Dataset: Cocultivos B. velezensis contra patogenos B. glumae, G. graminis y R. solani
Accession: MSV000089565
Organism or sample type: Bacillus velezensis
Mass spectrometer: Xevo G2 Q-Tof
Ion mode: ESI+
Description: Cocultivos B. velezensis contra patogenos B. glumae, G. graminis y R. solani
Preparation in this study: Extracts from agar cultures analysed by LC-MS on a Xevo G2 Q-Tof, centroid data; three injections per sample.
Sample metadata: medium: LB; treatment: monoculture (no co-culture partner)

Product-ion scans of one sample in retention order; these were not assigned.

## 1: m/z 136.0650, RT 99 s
peaks <- data.frame(mass = c(65.0120, 65.0147, 65.0202, 77.0162, 80.0490, 91.0572, 92.0278, 92.0609, 93.0321, 94.0407, 98.9873, 117.0615, 118.0675, 119.0395, 120.0418, 136.0669),
  int = c(2, 2, 3, 6, 3, 54, 35, 3, 4, 4, 3, 7, 9, 100, 12, 25))

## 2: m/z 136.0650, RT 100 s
peaks <- data.frame(mass = c(65.0407, 67.0325, 77.0414, 80.9773, 82.0393, 89.0367, 91.0578, 92.0265, 94.0415, 94.0689, 105.0766, 109.0525, 117.0612, 118.0677, 119.0383, 120.0390, 136.0635),
  int = c(9, 4, 4, 3, 6, 3, 37, 36, 9, 6, 2, 2, 8, 5, 100, 7, 25))

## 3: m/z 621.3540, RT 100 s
peaks <- data.frame(mass = c(128.0675, 132.0503, 145.0654, 164.1096, 168.1002, 186.1002, 204.1030, 205.0996, 210.1203, 211.1087, 230.0791, 233.9334, 278.0481, 302.1834, 304.1952, 306.1626, 306.1786, 307.1735, 316.1611, 352.1526, 366.2101, 380.2313, 394.2400, 396.2642, 398.2356, 399.2412, 400.2531, 414.2600, 439.2627, 440.2442, 479.3991, 500.2060, 530.3076, 603.3441, 604.3497, 621.3479),
  int = c(6, 5, 5, 4, 3, 3, 5, 4, 7, 3, 3, 4, 3, 4, 3, 3, 11, 3, 3, 3, 5, 14, 4, 4, 100, 8, 5, 4, 4, 3, 6, 3, 5, 8, 5, 8))

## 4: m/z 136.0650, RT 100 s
peaks <- data.frame(mass = c(65.0039, 67.0312, 75.0257, 77.0403, 78.0446, 80.9797, 90.0496, 91.0572, 92.0283, 92.0629, 94.0424, 95.0493, 117.0615, 118.0675, 119.0388, 119.0710, 120.0346, 120.0456, 136.0662),
  int = c(2, 6, 4, 4, 4, 5, 4, 46, 61, 5, 5, 9, 19, 19, 100, 5, 5, 3, 22))

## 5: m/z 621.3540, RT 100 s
peaks <- data.frame(mass = c(98.0647, 131.0520, 132.0479, 138.0567, 151.1273, 153.0678, 154.0856, 181.1126, 204.0925, 204.1048, 210.1097, 213.1352, 267.1104, 284.1677, 288.1597, 289.1694, 304.1802, 306.1665, 306.1849, 307.1841, 353.1677, 380.2242, 394.2353, 395.2530, 396.2536, 398.2382, 399.2470, 400.2428, 401.2551, 404.2239, 423.2552, 439.2682, 440.2447, 531.3279, 603.3470, 621.3597),
  int = c(4, 3, 4, 4, 4, 7, 4, 5, 7, 5, 4, 4, 4, 7, 6, 6, 8, 24, 6, 4, 4, 11, 5, 4, 9, 100, 19, 4, 4, 8, 4, 5, 4, 6, 18, 36))

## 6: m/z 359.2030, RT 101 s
peaks <- data.frame(mass = c(77.0412, 79.0570, 80.0570, 95.0642, 97.0787, 98.0804, 103.0572, 104.0618, 105.0716, 107.0516, 109.0790, 110.0854, 123.0950, 131.0524, 153.0692, 154.0759, 165.1420, 167.0849, 168.0916, 194.0734, 197.1079, 199.1260, 211.1485, 212.0829, 212.1526, 245.1330, 246.1371, 313.1940, 359.2030),
  int = c(4, 10, 2, 3, 73, 3, 58, 4, 2, 16, 16, 5, 3, 7, 8, 2, 4, 3, 2, 4, 2, 3, 100, 3, 10, 26, 3, 4, 99))

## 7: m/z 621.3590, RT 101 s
peaks <- data.frame(mass = c(70.0668, 98.0622, 111.0298, 138.0546, 142.0732, 154.1197, 159.0882, 164.1126, 166.0865, 166.1174, 171.0577, 204.1057, 205.1147, 220.0364, 236.1290, 250.9855, 253.1697, 264.1384, 269.2015, 289.1708, 298.1826, 306.1754, 306.9703, 340.1978, 396.2679, 398.2355, 399.2411, 400.2559, 424.2506, 529.3137, 536.1480, 559.3611, 585.3271, 603.3458, 604.3386, 621.3575),
  int = c(3, 3, 3, 4, 3, 5, 4, 3, 3, 5, 3, 6, 4, 3, 3, 3, 3, 4, 5, 9, 6, 24, 6, 3, 9, 100, 24, 4, 4, 4, 7, 4, 4, 8, 6, 33))

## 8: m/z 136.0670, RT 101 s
peaks <- data.frame(mass = c(65.0416, 77.0151, 80.0549, 91.0570, 92.0277, 92.0541, 94.0418, 107.0754, 117.0598, 119.0373, 119.0682, 120.0371, 136.0661),
  int = c(3, 4, 3, 31, 37, 10, 8, 2, 4, 100, 4, 6, 10))

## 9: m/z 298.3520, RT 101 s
peaks <- data.frame(mass = c(77.0484, 81.0754, 82.0731, 91.0561, 93.0620, 103.0589, 127.0578, 128.0641, 130.0580, 130.0706, 142.0787, 154.0679, 156.0842, 158.1939, 159.2021, 167.0756, 168.0866, 169.0921, 170.1017, 171.0993, 181.0886, 182.1017, 183.1072, 184.1196, 184.2105, 185.1219, 186.2247, 187.2203, 193.0892, 194.0962, 195.1107, 198.1346, 199.1390, 209.1185, 212.1227, 298.3526),
  int = c(8, 3, 3, 7, 3, 4, 4, 11, 4, 3, 7, 8, 9, 38, 5, 5, 5, 8, 10, 7, 7, 19, 5, 11, 9, 3, 44, 4, 3, 6, 3, 24, 6, 3, 3, 100))

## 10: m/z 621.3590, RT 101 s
peaks <- data.frame(mass = c(172.0783, 177.0631, 199.1161, 204.1078, 210.1139, 229.1564, 238.1100, 284.1650, 288.1676, 289.1704, 298.1497, 306.1728, 325.1912, 379.2475, 391.7827, 396.2492, 398.2364, 399.2347, 399.2581, 400.2495, 410.1765, 422.2407, 424.2630, 440.2515, 441.2541, 473.2502, 504.2274, 529.2859, 576.3687, 577.3674, 578.3775, 579.3521, 603.3390, 604.3795, 605.3469, 621.3586),
  int = c(4, 2, 3, 8, 4, 5, 2, 4, 3, 10, 3, 10, 2, 3, 6, 6, 100, 15, 6, 2, 3, 5, 2, 6, 2, 5, 3, 5, 2, 4, 3, 5, 7, 3, 9, 22))

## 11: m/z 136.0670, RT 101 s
peaks <- data.frame(mass = c(65.0135, 65.0414, 67.0333, 77.0390, 89.0398, 91.0555, 92.0272, 92.0548, 93.0314, 94.0427, 103.0516, 117.0638, 119.0379, 120.0385, 121.0967, 136.0671),
  int = c(5, 3, 3, 3, 2, 12, 26, 3, 3, 11, 4, 4, 100, 4, 4, 19))

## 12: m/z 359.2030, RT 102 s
peaks <- data.frame(mass = c(77.0412, 79.0568, 95.0634, 97.0789, 98.0830, 103.0569, 104.0593, 105.0726, 107.0519, 109.0790, 110.0850, 131.0534, 153.0684, 154.0768, 165.1430, 168.0906, 194.0727, 199.1288, 211.1483, 212.1515, 245.1334, 246.1338, 313.1909, 359.2022),
  int = c(6, 8, 4, 62, 2, 55, 4, 3, 15, 12, 4, 9, 10, 3, 5, 2, 2, 4, 100, 11, 22, 4, 3, 99))

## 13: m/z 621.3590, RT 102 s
peaks <- data.frame(mass = c(111.0331, 136.1131, 138.0496, 144.0843, 164.1286, 165.0731, 170.1027, 184.0903, 199.1122, 202.0913, 204.1051, 210.1148, 211.1433, 244.0939, 251.1097, 264.1490, 280.1331, 290.1715, 303.1836, 306.1553, 306.1764, 312.1569, 396.2537, 398.2336, 398.3217, 399.2373, 400.2416, 409.2672, 490.2637, 527.7247, 529.3015, 575.3264, 577.3748, 603.3497, 604.3425, 621.3643),
  int = c(4, 3, 3, 5, 4, 4, 4, 7, 3, 3, 3, 3, 3, 5, 5, 4, 4, 4, 6, 8, 4, 4, 16, 100, 3, 29, 6, 3, 5, 4, 4, 4, 3, 10, 7, 27))

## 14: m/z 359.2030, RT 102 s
peaks <- data.frame(mass = c(77.0417, 79.0574, 95.0617, 97.0793, 98.0842, 103.0574, 104.0615, 105.0725, 107.0522, 109.0793, 110.0850, 123.0927, 131.0535, 153.0691, 154.0747, 165.1426, 168.0856, 194.0721, 199.1272, 211.1487, 212.0848, 212.1509, 245.1345, 246.1380, 268.1501, 313.1957, 359.2020),
  int = c(5, 11, 4, 65, 2, 58, 2, 2, 19, 13, 5, 4, 9, 12, 2, 4, 2, 2, 4, 100, 3, 9, 27, 4, 2, 5, 96))

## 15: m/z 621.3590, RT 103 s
peaks <- data.frame(mass = c(119.0873, 124.0403, 138.0560, 172.0773, 185.1098, 204.1028, 232.0896, 246.1140, 267.1160, 267.1425, 290.1765, 304.2106, 306.1718, 316.0692, 324.1808, 377.2221, 380.2291, 383.2406, 396.2589, 398.2361, 398.2888, 399.2377, 400.2416, 412.0124, 440.2379, 440.2593, 444.2793, 457.2761, 489.3244, 518.3112, 529.3058, 545.3004, 586.3535, 603.3433, 604.3342, 606.2603),
  int = c(6, 3, 8, 8, 3, 9, 4, 3, 4, 8, 4, 4, 9, 5, 3, 7, 6, 5, 12, 100, 9, 20, 3, 9, 4, 3, 5, 3, 5, 3, 4, 5, 4, 8, 7, 4))

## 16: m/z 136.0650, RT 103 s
peaks <- data.frame(mass = c(80.9773, 91.0569, 92.0254, 94.0302, 94.0457, 109.0545, 117.0581, 119.0389, 120.0422, 136.0661),
  int = c(3, 5, 23, 2, 5, 6, 2, 100, 5, 11))

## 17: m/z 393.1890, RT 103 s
peaks <- data.frame(mass = c(103.0584, 109.0796, 131.0527, 153.0691, 154.0748, 199.1260, 245.1326, 246.1357, 258.1345, 302.1287, 393.1857),
  int = c(7, 4, 6, 8, 4, 5, 100, 14, 3, 3, 75))

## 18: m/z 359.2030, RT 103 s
peaks <- data.frame(mass = c(77.0413, 79.0567, 91.0571, 95.0639, 97.0785, 103.0575, 104.0600, 105.0738, 107.0519, 109.0794, 110.0878, 125.0756, 131.0523, 153.0697, 154.0699, 165.1460, 167.0821, 168.0897, 181.0906, 194.0743, 197.1096, 199.1284, 200.1284, 211.1481, 212.0873, 212.1525, 213.1506, 223.1543, 245.1334, 246.1404, 313.1935, 359.2022),
  int = c(9, 10, 3, 5, 72, 56, 4, 4, 19, 14, 5, 2, 12, 10, 3, 5, 2, 2, 2, 3, 3, 2, 2, 95, 2, 9, 2, 2, 26, 2, 3, 100))

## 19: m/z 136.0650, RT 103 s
peaks <- data.frame(mass = c(67.0335, 80.9753, 92.0276, 93.0310, 94.0434, 119.0378, 136.0636),
  int = c(3, 3, 42, 5, 11, 100, 11))

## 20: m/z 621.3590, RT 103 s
peaks <- data.frame(mass = c(77.0412, 111.0322, 112.0808, 139.9565, 154.1227, 165.1116, 172.0747, 187.0797, 206.0974, 238.1602, 246.1110, 267.1431, 270.1807, 278.1721, 289.1684, 306.1617, 316.1982, 328.1561, 334.3061, 375.7191, 397.2535, 397.9218, 398.2382, 399.2343, 422.2356, 425.1948, 440.2553, 445.9432, 460.2532, 473.2458, 512.2792, 530.3121, 547.7245, 604.3628, 605.3242, 621.3549),
  int = c(5, 5, 4, 4, 4, 7, 9, 6, 4, 5, 5, 12, 4, 4, 5, 10, 4, 5, 8, 4, 7, 7, 100, 12, 8, 7, 16, 6, 7, 11, 6, 4, 4, 7, 6, 19))

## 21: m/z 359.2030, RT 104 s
peaks <- data.frame(mass = c(77.0413, 79.0575, 95.0625, 97.0790, 98.0818, 103.0572, 104.0614, 105.0744, 107.0521, 109.0797, 110.0866, 123.0957, 131.0511, 136.0679, 153.0699, 154.0742, 155.0857, 165.1416, 167.0785, 168.0933, 209.1310, 211.1494, 212.1519, 245.1334, 246.1315, 268.1438, 313.1981, 359.2021),
  int = c(6, 11, 6, 55, 3, 55, 5, 3, 19, 14, 4, 4, 9, 2, 14, 3, 2, 6, 2, 3, 3, 100, 10, 27, 3, 2, 3, 96))

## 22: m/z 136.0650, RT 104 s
peaks <- data.frame(mass = c(65.0157, 67.0346, 77.0155, 91.0604, 92.0273, 92.0549, 94.0414, 106.0670, 118.0415, 119.0391, 119.1204, 120.0328, 120.0859, 136.0645),
  int = c(2, 8, 3, 6, 57, 3, 10, 2, 3, 100, 3, 4, 4, 13))

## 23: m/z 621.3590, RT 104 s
peaks <- data.frame(mass = c(151.1153, 164.1170, 177.0612, 193.0700, 226.1294, 237.1399, 246.1081, 252.1405, 257.2742, 260.9763, 272.1673, 284.1663, 289.1752, 306.1782, 331.1736, 341.2003, 356.1015, 359.2107, 374.2604, 381.2732, 387.9494, 396.2573, 398.2376, 399.2453, 400.2475, 401.2415, 414.2819, 418.9569, 422.2276, 467.7354, 485.3025, 511.2887, 559.3701, 603.3479, 604.3602, 621.3527),
  int = c(5, 12, 6, 10, 8, 5, 11, 6, 5, 5, 5, 8, 9, 18, 5, 8, 7, 6, 5, 7, 7, 16, 100, 33, 15, 6, 9, 6, 5, 5, 6, 6, 6, 8, 8, 24))

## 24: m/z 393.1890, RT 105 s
peaks <- data.frame(mass = c(77.0420, 79.0587, 91.0563, 95.0647, 97.0788, 103.0571, 104.0592, 105.0728, 107.0518, 109.0795, 110.0853, 121.0685, 125.0721, 131.0528, 135.0545, 136.0655, 147.0480, 148.0560, 153.0694, 154.0759, 197.1077, 199.1267, 229.9184, 245.1331, 246.1371, 247.1475, 258.1385, 302.1351, 393.1873),
  int = c(7, 12, 5, 3, 46, 65, 7, 4, 20, 16, 9, 3, 3, 15, 2, 3, 4, 2, 13, 3, 3, 10, 5, 100, 9, 3, 3, 2, 81))

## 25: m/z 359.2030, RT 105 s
peaks <- data.frame(mass = c(70.0685, 77.0433, 79.0582, 91.0574, 97.0789, 98.0756, 103.0570, 104.0605, 107.0516, 109.0807, 110.0851, 110.0981, 125.0741, 131.0497, 136.0649, 153.0688, 154.0782, 165.1425, 167.0815, 168.0948, 199.1290, 211.1482, 212.1524, 245.1339, 246.1368, 257.1557, 271.1483, 313.1890, 359.2029),
  int = c(2, 5, 7, 3, 53, 2, 40, 2, 17, 11, 2, 2, 3, 7, 3, 9, 4, 3, 3, 3, 4, 100, 8, 24, 3, 2, 4, 3, 94))

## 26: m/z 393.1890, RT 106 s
peaks <- data.frame(mass = c(77.0414, 79.0536, 79.0609, 91.0546, 95.0626, 97.0789, 103.0573, 104.0611, 105.0733, 107.0517, 108.0543, 109.0764, 110.0884, 125.0758, 131.0519, 136.0626, 147.0515, 149.0641, 153.0690, 154.0721, 155.0814, 168.0876, 193.0921, 199.1269, 229.9190, 245.1338, 246.1370, 258.1381, 270.0934, 302.1343, 347.1792, 393.1867),
  int = c(3, 4, 5, 3, 3, 41, 52, 5, 4, 15, 4, 3, 4, 2, 14, 2, 4, 3, 7, 3, 3, 2, 2, 7, 6, 100, 9, 2, 3, 4, 4, 60))

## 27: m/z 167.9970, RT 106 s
peaks <- data.frame(mass = c(65.0373, 71.9284, 77.0420, 80.0518, 81.0728, 85.9277, 89.9460, 90.0388, 91.0561, 92.0530, 101.0422, 102.0454, 106.9895, 108.0056, 109.0121, 110.0220, 110.0558, 111.0141, 115.0565, 117.0754, 123.0976, 124.0251, 127.0589, 135.0180, 136.0245, 136.1695, 137.0272, 140.0573, 142.0749, 150.0444, 152.0180, 152.0596, 153.0552, 156.0865, 160.9591, 167.9981),
  int = c(4, 4, 28, 9, 4, 4, 4, 13, 4, 13, 9, 3, 5, 17, 37, 6, 4, 4, 19, 7, 4, 15, 11, 100, 37, 12, 8, 5, 4, 4, 3, 4, 7, 8, 5, 18))

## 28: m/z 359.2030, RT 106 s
peaks <- data.frame(mass = c(77.0399, 79.0575, 91.0573, 95.0629, 97.0790, 98.0802, 103.0568, 104.0614, 107.0519, 108.0549, 109.0803, 110.0847, 120.0838, 123.0917, 131.0530, 132.0562, 147.0569, 153.0701, 154.0616, 154.0789, 155.0793, 165.1371, 167.0831, 168.0922, 197.1164, 199.1285, 211.1487, 212.1526, 243.1110, 245.1332, 246.1340, 257.1302, 268.1505, 271.1490, 313.1943, 359.2035),
  int = c(8, 13, 2, 5, 56, 2, 51, 3, 13, 3, 8, 7, 2, 4, 10, 5, 2, 8, 3, 4, 3, 4, 3, 2, 2, 3, 94, 10, 2, 16, 4, 3, 3, 2, 5, 100))

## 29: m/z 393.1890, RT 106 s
peaks <- data.frame(mass = c(77.0415, 79.0579, 91.0559, 93.0706, 95.0623, 97.0791, 98.0845, 103.0576, 104.0607, 105.0764, 107.0525, 109.0584, 109.0793, 110.0873, 128.0573, 131.0522, 136.0654, 149.0616, 153.0683, 154.0619, 154.0779, 155.0779, 171.9424, 199.1263, 229.9227, 245.1339, 246.1369, 247.9335, 258.1348, 302.1342, 347.1844, 393.1860),
  int = c(5, 12, 5, 5, 4, 40, 4, 55, 5, 2, 19, 3, 9, 6, 3, 10, 3, 3, 10, 2, 3, 2, 4, 5, 12, 100, 13, 2, 2, 3, 4, 69))

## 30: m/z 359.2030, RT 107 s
peaks <- data.frame(mass = c(103.0572, 109.0783, 110.0989, 123.0962, 131.0529, 135.0582, 153.0696, 154.0719, 165.1460, 166.1418, 167.0869, 194.0708, 197.1106, 199.1233, 211.1479, 212.0835, 212.1516, 245.1308, 268.1434, 313.1967, 359.2018),
  int = c(9, 6, 3, 4, 6, 2, 7, 4, 2, 2, 2, 3, 6, 5, 97, 4, 8, 24, 5, 4, 100))

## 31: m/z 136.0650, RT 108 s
peaks <- data.frame(mass = c(61.9999, 67.0327, 77.0181, 80.9764, 82.9324, 91.0587, 92.0277, 93.0199, 93.0436, 94.0423, 107.0582, 109.0555, 119.0383, 120.0401, 136.0657),
  int = c(2, 5, 2, 2, 2, 6, 42, 5, 3, 12, 2, 2, 100, 7, 9))

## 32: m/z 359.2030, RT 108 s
peaks <- data.frame(mass = c(77.0421, 79.0572, 91.0614, 97.0789, 98.0824, 103.0564, 107.0535, 107.0779, 109.0793, 110.0854, 111.0977, 120.0834, 121.0722, 123.0915, 124.1042, 125.0720, 131.0521, 132.0551, 134.0658, 136.0718, 149.0685, 153.0693, 153.1152, 165.1441, 167.0877, 168.0930, 195.1299, 197.1103, 199.1327, 209.1075, 211.1488, 212.1491, 225.1451, 245.1329, 313.1972, 359.2021),
  int = c(12, 8, 3, 66, 7, 44, 19, 3, 17, 4, 2, 5, 2, 6, 2, 3, 15, 5, 2, 3, 2, 21, 5, 7, 3, 3, 4, 4, 4, 3, 100, 11, 2, 37, 4, 97))

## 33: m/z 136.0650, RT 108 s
peaks <- data.frame(mass = c(65.0148, 91.0573, 92.0284, 94.0389, 109.0563, 119.0375, 120.0402, 136.0659),
  int = c(2, 2, 26, 9, 2, 100, 7, 14))

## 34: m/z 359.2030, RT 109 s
peaks <- data.frame(mass = c(97.0799, 103.0567, 109.0772, 115.0582, 123.0947, 125.0801, 131.0529, 136.0667, 153.0674, 165.1412, 167.0824, 184.1199, 197.1068, 199.1224, 209.1304, 211.1468, 212.0758, 212.1501, 224.1521, 245.1348, 246.1390, 271.1499, 313.1974, 359.2010),
  int = c(2, 7, 6, 2, 8, 3, 6, 2, 12, 5, 4, 2, 7, 4, 3, 94, 2, 9, 3, 25, 7, 3, 4, 100))

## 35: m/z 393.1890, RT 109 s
peaks <- data.frame(mass = c(79.0549, 91.0575, 95.0627, 97.0778, 103.0568, 104.0607, 105.0727, 107.0530, 109.0796, 110.0839, 111.0947, 122.0734, 125.0692, 131.0522, 141.0740, 147.0482, 153.0687, 154.0748, 155.0950, 164.1115, 168.0867, 171.9398, 197.1138, 199.1202, 199.1306, 199.1366, 211.1135, 243.1188, 245.1342, 246.1351, 258.1283, 259.1526, 302.1243, 303.1331, 346.1522, 393.1871),
  int = c(13, 5, 8, 55, 47, 4, 4, 24, 10, 9, 3, 2, 3, 10, 3, 4, 9, 5, 3, 5, 3, 4, 7, 6, 4, 3, 3, 2, 100, 19, 3, 3, 5, 3, 3, 63))

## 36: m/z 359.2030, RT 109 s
peaks <- data.frame(mass = c(77.0412, 79.0565, 91.0583, 95.0621, 97.0790, 98.0846, 103.0574, 104.0585, 107.0525, 109.0806, 110.0832, 110.0981, 116.0139, 123.0866, 123.1037, 125.0739, 131.0532, 146.0916, 153.0681, 154.0781, 165.1442, 167.0816, 183.1030, 194.0762, 197.1050, 198.1089, 199.1254, 211.1480, 212.1531, 245.1341, 246.1315, 247.1286, 268.1438, 313.1936, 332.1742, 359.2013),
  int = c(8, 10, 3, 3, 89, 4, 51, 4, 17, 18, 3, 3, 3, 3, 3, 5, 24, 2, 10, 3, 9, 2, 4, 5, 3, 3, 7, 100, 18, 26, 5, 2, 2, 4, 3, 92))

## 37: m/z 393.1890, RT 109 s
peaks <- data.frame(mass = c(70.0663, 77.0426, 79.0569, 91.0574, 97.0780, 98.0826, 103.0574, 104.0575, 105.0726, 107.0521, 109.0807, 110.0839, 111.0952, 122.0708, 124.0700, 125.0749, 131.0513, 132.0542, 133.0528, 136.0658, 147.0472, 149.0977, 153.0715, 154.0742, 155.0872, 170.0978, 197.1058, 199.1266, 229.9157, 245.1345, 245.2103, 246.1394, 260.1512, 302.1411, 347.1221, 393.1895),
  int = c(3, 10, 19, 3, 47, 3, 74, 4, 5, 26, 8, 8, 2, 3, 4, 11, 12, 2, 3, 3, 7, 2, 5, 8, 3, 5, 3, 7, 3, 100, 2, 16, 7, 4, 3, 61))

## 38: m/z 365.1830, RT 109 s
peaks <- data.frame(mass = c(91.0576, 95.0857, 105.0708, 128.0658, 129.0739, 141.0716, 145.1041, 153.0720, 155.0896, 167.0864, 179.0869, 193.0979, 194.0817, 197.1126, 198.1198, 208.1079, 209.1136, 210.1144, 220.1120, 221.1133, 222.1187, 223.1254, 235.1279, 247.1220, 248.1320, 249.1446, 250.1486, 261.1391, 262.1398, 273.1443, 276.1194, 277.1282, 290.1707, 291.1422, 350.1514, 365.1830),
  int = c(7, 6, 5, 5, 7, 5, 4, 4, 5, 8, 4, 6, 4, 7, 4, 4, 14, 4, 7, 100, 55, 20, 6, 7, 4, 29, 6, 4, 3, 13, 13, 5, 11, 4, 4, 4))

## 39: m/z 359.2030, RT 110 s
peaks <- data.frame(mass = c(103.0581, 109.0796, 115.0593, 121.0672, 123.0942, 131.0507, 132.0560, 134.0674, 136.0638, 144.0932, 147.0436, 149.0705, 153.0721, 154.0677, 166.0744, 168.0893, 170.0983, 175.1280, 185.0813, 194.0738, 197.1116, 199.1246, 211.1481, 212.1460, 212.1613, 234.1395, 245.1331, 246.1419, 248.1423, 313.1992, 359.2023),
  int = c(5, 9, 3, 2, 4, 7, 3, 2, 3, 2, 3, 4, 18, 4, 5, 5, 2, 2, 2, 4, 8, 7, 100, 9, 12, 3, 26, 3, 3, 7, 100))

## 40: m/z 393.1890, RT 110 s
peaks <- data.frame(mass = c(77.0387, 79.0572, 91.0596, 93.0730, 95.0595, 97.0793, 103.0564, 104.0568, 104.0649, 105.0737, 107.0531, 109.0819, 110.0825, 111.0954, 131.0512, 136.0807, 147.0445, 153.0701, 154.0564, 154.0794, 155.0865, 177.9707, 181.0707, 198.1166, 199.1233, 212.0572, 213.1444, 245.1325, 246.1381, 247.1376, 248.2135, 260.1614, 261.1646, 263.1409, 364.0146, 393.1884),
  int = c(5, 13, 8, 4, 6, 29, 53, 3, 3, 7, 30, 3, 9, 3, 17, 4, 3, 10, 4, 5, 7, 3, 3, 12, 7, 3, 7, 100, 23, 3, 3, 4, 3, 3, 6, 61))
